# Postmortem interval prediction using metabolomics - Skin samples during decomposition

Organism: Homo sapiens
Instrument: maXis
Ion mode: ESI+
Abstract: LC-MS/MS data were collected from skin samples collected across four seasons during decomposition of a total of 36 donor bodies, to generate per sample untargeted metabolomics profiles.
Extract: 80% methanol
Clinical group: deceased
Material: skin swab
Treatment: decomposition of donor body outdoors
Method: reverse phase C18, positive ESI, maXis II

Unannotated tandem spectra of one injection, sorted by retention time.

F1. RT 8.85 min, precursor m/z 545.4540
(165.092 : 410)
(169.086 : 410)
(177.095 : 415)
(264.201 : 324)
(265.226 : 283)
(291.200 : 477)
(429.368 : 999)
(430.345 : 377)
(447.376 : 976)
(527.446 : 410)

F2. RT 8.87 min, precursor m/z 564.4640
(192.117 : 458)
(192.141 : 614)
(264.238 : 424)
(284.231 : 546)
(285.199 : 414)
(290.195 : 424)
(290.216 : 487)
(308.214 : 751)
(548.529 : 999)
(562.483 : 556)

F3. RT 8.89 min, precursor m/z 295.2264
(93.069 : 345)
(95.091 : 215)
(133.062 : 246)
(177.163 : 269)
(187.132 : 193)
(195.134 : 255)
(257.200 : 237)
(276.194 : 188)
(277.215 : 999)
(293.205 : 363)

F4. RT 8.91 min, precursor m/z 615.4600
(237.203 : 68)
(299.015 : 72)
(299.059 : 74)
(333.200 : 288)
(334.205 : 76)
(335.211 : 67)
(336.236 : 88)
(341.298 : 63)
(613.429 : 141)
(615.463 : 999)

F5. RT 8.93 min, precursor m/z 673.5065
(335.168 : 78)
(372.310 : 70)
(378.343 : 71)
(392.288 : 89)
(420.305 : 71)
(644.472 : 74)
(670.496 : 81)
(671.453 : 100)
(671.529 : 99)
(673.501 : 999)

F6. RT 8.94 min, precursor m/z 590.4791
(173.120 : 241)
(192.138 : 228)
(290.207 : 210)
(293.220 : 185)
(306.205 : 172)
(308.203 : 146)
(337.257 : 134)
(588.430 : 128)
(588.475 : 244)
(590.478 : 999)

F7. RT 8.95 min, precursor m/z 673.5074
(169.167 : 58)
(205.186 : 56)
(222.190 : 59)
(233.165 : 58)
(237.110 : 55)
(327.300 : 58)
(335.238 : 64)
(362.335 : 62)
(671.466 : 100)
(673.505 : 999)

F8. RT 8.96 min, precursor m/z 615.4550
(161.132 : 383)
(187.151 : 339)
(314.218 : 461)
(333.199 : 999)
(335.225 : 432)
(357.221 : 577)
(400.263 : 402)
(599.450 : 369)
(612.449 : 563)
(613.448 : 635)

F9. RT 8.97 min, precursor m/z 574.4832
(152.088 : 109)
(293.181 : 88)
(293.217 : 125)
(295.216 : 113)
(296.266 : 204)
(297.292 : 133)
(571.425 : 150)
(572.447 : 395)
(572.467 : 421)
(574.477 : 999)

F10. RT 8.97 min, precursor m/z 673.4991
(161.130 : 59)
(189.167 : 60)
(208.147 : 64)
(245.228 : 59)
(308.303 : 65)
(309.279 : 75)
(360.291 : 80)
(530.384 : 69)
(671.502 : 74)
(673.501 : 999)

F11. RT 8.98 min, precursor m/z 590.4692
(193.119 : 175)
(211.134 : 464)
(293.206 : 250)
(306.184 : 124)
(308.223 : 268)
(323.293 : 118)
(326.235 : 172)
(339.298 : 122)
(588.474 : 281)
(590.470 : 999)

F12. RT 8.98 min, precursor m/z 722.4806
(327.079 : 215)
(383.124 : 222)
(383.145 : 200)
(439.196 : 353)
(495.264 : 563)
(607.384 : 503)
(663.393 : 223)
(663.455 : 999)
(664.459 : 431)
(685.420 : 462)

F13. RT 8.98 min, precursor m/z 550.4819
(151.113 : 257)
(251.197 : 284)
(268.227 : 999)
(269.225 : 259)
(277.219 : 240)
(296.262 : 414)
(319.223 : 233)
(547.447 : 534)
(548.428 : 385)
(548.449 : 488)

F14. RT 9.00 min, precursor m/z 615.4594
(204.142 : 113)
(242.184 : 92)
(293.191 : 127)
(333.213 : 91)
(426.372 : 157)
(427.378 : 216)
(598.477 : 176)
(599.487 : 102)
(613.419 : 152)
(615.451 : 999)

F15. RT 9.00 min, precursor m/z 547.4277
(141.126 : 115)
(147.113 : 144)
(149.141 : 134)
(176.142 : 115)
(186.064 : 107)
(268.232 : 145)
(295.163 : 118)
(319.227 : 287)
(545.414 : 245)
(547.429 : 999)

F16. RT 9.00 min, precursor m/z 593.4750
(139.115 : 423)
(173.122 : 494)
(192.138 : 380)
(211.106 : 501)
(211.136 : 999)
(212.134 : 478)
(293.225 : 423)
(294.220 : 431)
(591.384 : 560)
(591.485 : 760)

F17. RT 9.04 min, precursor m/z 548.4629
(111.115 : 59)
(237.216 : 129)
(264.196 : 60)
(277.217 : 103)
(279.229 : 90)
(291.188 : 79)
(297.251 : 58)
(545.421 : 93)
(546.395 : 92)
(548.464 : 999)

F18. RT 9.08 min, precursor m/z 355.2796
(116.082 : 779)
(179.130 : 646)
(207.119 : 441)
(217.193 : 999)
(336.298 : 514)
(337.281 : 588)

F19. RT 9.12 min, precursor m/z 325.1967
(107.047 : 62)
(182.190 : 95)
(204.800 : 32)
(209.158 : 119)
(267.126 : 62)
(321.996 : 21)
(323.686 : 73)
(325.198 : 999)

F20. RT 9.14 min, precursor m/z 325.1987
(111.117 : 89)
(138.993 : 28)
(191.149 : 77)
(200.000 : 86)
(242.245 : 122)
(309.219 : 76)
(323.205 : 79)
(323.281 : 81)
(323.312 : 43)
(325.198 : 999)

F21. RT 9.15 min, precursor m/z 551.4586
(97.065 : 174)
(173.115 : 379)
(251.199 : 999)
(269.147 : 172)
(269.174 : 179)
(269.208 : 930)
(548.393 : 241)
(548.443 : 500)
(549.449 : 379)
(551.461 : 174)

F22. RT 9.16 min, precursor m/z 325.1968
(175.092 : 80)
(207.134 : 60)
(269.132 : 56)
(283.036 : 89)
(323.189 : 72)
(323.229 : 69)
(323.310 : 246)
(325.199 : 999)

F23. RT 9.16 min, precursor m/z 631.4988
(95.088 : 955)
(117.090 : 792)
(149.051 : 684)
(195.102 : 814)
(277.224 : 923)
(282.264 : 836)
(352.247 : 684)
(595.415 : 825)
(629.415 : 934)
(629.477 : 999)

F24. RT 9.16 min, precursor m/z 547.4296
(117.094 : 98)
(245.214 : 81)
(251.207 : 102)
(265.216 : 137)
(290.222 : 113)
(291.187 : 206)
(292.200 : 94)
(416.385 : 90)
(527.222 : 82)
(547.432 : 999)

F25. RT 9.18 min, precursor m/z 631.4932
(164.083 : 71)
(232.217 : 72)
(264.259 : 74)
(323.194 : 65)
(350.270 : 62)
(351.254 : 81)
(595.421 : 64)
(629.420 : 89)
(629.484 : 135)
(631.490 : 999)

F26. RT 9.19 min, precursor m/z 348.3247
(179.134 : 73)
(190.075 : 133)
(195.103 : 123)
(214.981 : 35)
(233.091 : 123)
(289.093 : 139)
(291.091 : 133)
(348.328 : 999)

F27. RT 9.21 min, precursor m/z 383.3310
(133.105 : 125)
(161.095 : 98)
(189.118 : 130)
(189.137 : 183)
(207.104 : 138)
(234.023 : 132)
(247.245 : 138)
(255.206 : 140)
(263.176 : 138)
(383.326 : 999)

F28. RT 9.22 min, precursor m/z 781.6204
(117.092 : 100)
(159.142 : 84)
(172.138 : 59)
(497.347 : 64)
(693.991 : 97)
(736.031 : 69)
(737.056 : 80)
(778.090 : 64)
(778.585 : 110)
(781.612 : 999)

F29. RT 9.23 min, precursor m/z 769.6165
(97.098 : 38)
(143.106 : 56)
(198.123 : 51)
(229.146 : 46)
(233.172 : 47)
(309.252 : 42)
(513.378 : 43)
(767.528 : 44)
(767.603 : 106)
(769.616 : 999)

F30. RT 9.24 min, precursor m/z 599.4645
(99.077 : 112)
(171.141 : 119)
(235.015 : 171)
(283.270 : 126)
(295.209 : 112)
(319.222 : 211)
(532.395 : 117)
(597.407 : 265)
(597.448 : 670)
(599.459 : 999)
